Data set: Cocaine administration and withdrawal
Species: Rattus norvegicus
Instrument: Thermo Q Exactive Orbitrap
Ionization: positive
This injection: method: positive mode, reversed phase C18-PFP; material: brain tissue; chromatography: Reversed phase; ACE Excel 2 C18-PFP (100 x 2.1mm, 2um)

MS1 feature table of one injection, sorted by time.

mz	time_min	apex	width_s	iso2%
570.7	2.90	2.2e5	2	-
674.4	2.90	1.9e5	2	-
236.1	2.90	1.6e5	2	-
789.4	2.91	9.1e5	3	-
506.5	2.91	6.0e5	3	-
674.8	2.91	4.6e5	3	-
793.2	2.92	6.1e5	2	-
591.9	2.92	1.9e5	3	-
624.3	2.92	2.3e5	2	-
811.0	2.92	2.3e5	4	-
817.8	2.93	3.9e5	2	-
972.9	2.93	3.5e5	6	-
655.1	2.94	2.5e6	2	3
676.3	2.94	2.4e5	2	-
375.3	2.94	1.8e5	2	-
818.6	2.94	4.4e6	2	-
546.0	2.94	6.7e5	3	-
675.8	2.94	4.3e5	3	-
540.9	2.94	2.4e5	3	-
567.3	2.94	1.8e5	3	-
855.7	2.95	4.9e5	3	-
900.5	2.95	3.9e5	3	-
244.0	2.96	8.2e6	2	-
246.1	2.96	7.6e6	2	1
513.8	2.96	2.0e5	3	-
488.6	2.96	2.0e5	2	-
642.0	2.96	4.8e5	3	9
876.9	2.96	3.2e5	4	-
196.0	2.96	2.3e5	4	-
877.6	2.97	3.4e6	2	2
585.5	2.97	8.1e5	2	-
702.4	2.98	2.8e6	2	3
432.3	2.98	3.7e5	2	-
648.7	2.98	3.2e5	2	-
701.8	2.98	1.6e5	4	-
479.8	2.98	6.8e5	3	-
734.6	2.98	2.5e5	2	-
917.8	2.98	2.0e5	3	-
599.6	2.99	3.4e6	2	-
799.1	2.99	2.5e6	2	-
638.5	3.00	5.5e5	2	-
598.9	3.00	4.0e5	2	-
723.8	3.00	1.9e5	2	-
724.4	3.00	1.7e5	3	-
798.4	3.00	4.1e5	2	-
511.1	3.00	2.7e5	3	-
851.5	3.00	2.7e5	2	-
850.8	3.00	2.4e5	3	-
591.7	3.00	2.1e5	2	-
800.5	3.00	1.8e5	2	-
909.8	3.01	3.8e5	4	-
546.6	3.02	8.1e5	3	-
708.8	3.02	3.2e5	2	-
910.2	3.02	8.4e5	3	-
794.4	3.03	2.1e6	3	-
595.4	3.03	4.7e5	3	-
600.9	3.03	1.9e5	3	-
596.1	3.04	3.6e6	3	-
477.0	3.04	7.2e5	3	-
786.4	3.04	3.4e5	4	-
729.1	3.04	2.8e5	2	-
590.3	3.04	3.1e5	2	-
793.6	3.04	2.5e5	5	-
787.0	3.04	2.3e5	4	-
583.4	3.04	2.2e5	3	-
971.7	3.04	1.8e5	2	-
237.1	3.05	3.4e5	2	10
754.9	3.06	8.3e5	4	-
743.9	3.06	5.9e5	2	-
558.2	3.06	4.6e5	3	-
603.5	3.06	4.4e5	2	-
214.1	3.06	1.9e5	2	-
679.4	3.06	1.5e6	3	-
754.4	3.06	1.4e6	2	-
603.9	3.06	1.0e6	2	-
905.1	3.06	7.5e5	2	7
543.8	3.06	7.2e5	2	-
673.5	3.07	2.1e5	2	-
767.6	3.08	1.5e6	2	-
959.2	3.08	1.1e6	2	-
639.8	3.08	9.2e5	2	-
770.9	3.08	1.1e6	2	-
617.0	3.08	2.8e5	2	-
548.5	3.08	2.2e5	3	22
767.1	3.09	4.3e5	3	-
641.5	3.09	3.4e5	3	-
761.0	3.09	2.5e5	2	-
476.3	3.10	4.2e5	2	5
718.9	3.10	2.3e5	2	-
736.1	3.10	6.2e5	2	-
589.2	3.10	2.8e5	2	29
980.9	3.10	2.5e5	2	15
813.1	3.12	3.7e5	2	-
761.5	3.12	3.5e6	2	-
753.5	3.12	3.7e5	2	-
760.8	3.12	2.4e5	2	-
609.5	3.13	1.6e6	2	-
813.9	3.13	5.4e5	3	-
977.0	3.13	2.1e5	2	-
732.5	3.14	5.8e5	4	-
586.3	3.14	3.3e5	2	-
976.4	3.14	2.9e5	3	11
828.9	3.14	2.2e5	2	20
96.0	3.14	2.0e5	7	-
234.1	3.15	3.3e6	2	2
757.5	3.15	8.2e5	1	-
160.2	3.15	4.6e5	2	-
139.2	3.15	4.5e5	2	-
810.8	3.15	3.2e5	2	-
267.1	3.15	3.1e5	2	10
376.1	3.15	2.7e5	2	-
570.7	3.15	2.0e5	3	-
217.1	3.16	1.4e6	2	-
855.4	3.16	1.0e6	4	5
684.5	3.16	9.2e5	3	-
649.4	3.16	2.9e5	2	-
663.2	3.16	1.9e5	3	-
758.0	3.16	3.4e6	2	-
606.6	3.16	1.5e6	3	-
855.2	3.16	9.1e5	2	-
811.1	3.16	4.9e5	3	-
662.6	3.16	4.6e5	2	-
752.2	3.17	3.9e5	3	-
716.5	3.18	6.7e5	3	-
895.1	3.18	6.3e5	2	-
90.1	3.18	3.1e5	153	-
597.1	3.18	3.0e5	2	-
751.8	3.18	2.2e5	2	-
715.8	3.19	2.3e5	1	-
894.8	3.19	2.6e5	4	-
959.5	3.19	2.6e5	4	-
720.1	3.20	4.6e5	3	-
959.8	3.20	4.2e5	3	-
520.3	3.21	3.6e5	2	9
721.5	3.21	3.4e5	5	-
307.4	3.21	2.1e5	2	-
902.2	3.23	1.1e6	2	-
722.0	3.23	1.0e6	2	-
601.8	3.23	4.3e5	2	-
763.1	3.25	3.9e5	2	-
898.1	3.25	2.3e5	4	-
941.1	3.25	1.8e5	2	-
706.1	3.25	1.8e5	4	-
719.1	3.25	9.8e5	3	-
898.6	3.26	1.2e6	2	-
599.4	3.26	4.2e5	3	-
791.3	3.27	5.1e5	3	-
633.2	3.27	3.6e5	2	-
892.7	3.27	1.8e5	2	-
994.5	3.28	2.0e5	2	-
888.5	3.30	2.5e5	2	-
564.3	3.31	2.4e5	2	10
741.2	3.31	8.3e5	2	-
798.2	3.32	8.0e5	2	4
638.9	3.32	5.5e5	2	-
96.0	3.33	1.7e5	17	-
638.4	3.34	1.7e5	3	-
753.6	3.35	1.6e5	4	-
151.2	3.35	1.5e6	2	5
794.7	3.35	5.8e5	2	-
636.1	3.35	3.8e5	2	-
753.0	3.35	2.3e5	3	-
635.8	3.37	2.3e5	4	-
608.4	3.40	2.3e5	2	9
760.8	3.41	3.0e5	4	-
760.0	3.41	2.3e5	3	-
837.3	3.41	1.7e5	2	-
817.1	3.42	5.1e5	2	-
247.2	3.44	1.8e5	2	-
470.0	3.45	4.5e5	2	5
453.4	3.45	3.9e5	2	5
871.4	3.46	1.4e6	2	-
697.4	3.46	7.6e5	2	-
870.6	3.47	1.8e5	3	-
335.3	3.48	2.6e5	2	-
732.3	3.49	1.8e5	3	-
199.0	3.50	3.7e6	2	2
182.2	3.50	2.5e6	2	2
204.1	3.50	2.5e5	2	-
596.9	3.50	1.7e5	3	-
198.0	3.51	1.2e7	2	-
181.2	3.51	8.9e6	2	-
197.4	3.51	2.9e6	2	-
203.1	3.51	9.5e5	2	-
377.7	3.51	6.3e5	2	10
360.7	3.51	4.1e5	2	-
850.0	3.51	3.2e5	4	-
382.9	3.51	3.2e5	2	-
361.8	3.51	2.9e5	2	-
167.2	3.51	2.5e5	3	-
737.5	3.51	2.3e5	3	-
180.3	3.51	1.4e6	3	-
135.2	3.51	4.4e5	3	-
737.8	3.51	3.7e5	2	6
151.2	3.51	3.1e5	4	-
594.9	3.51	2.3e5	2	-
708.5	3.52	1.7e5	4	-
850.6	3.52	1.7e5	2	-
357.3	3.55	3.6e5	2	-
764.7	3.60	3.2e5	2	-
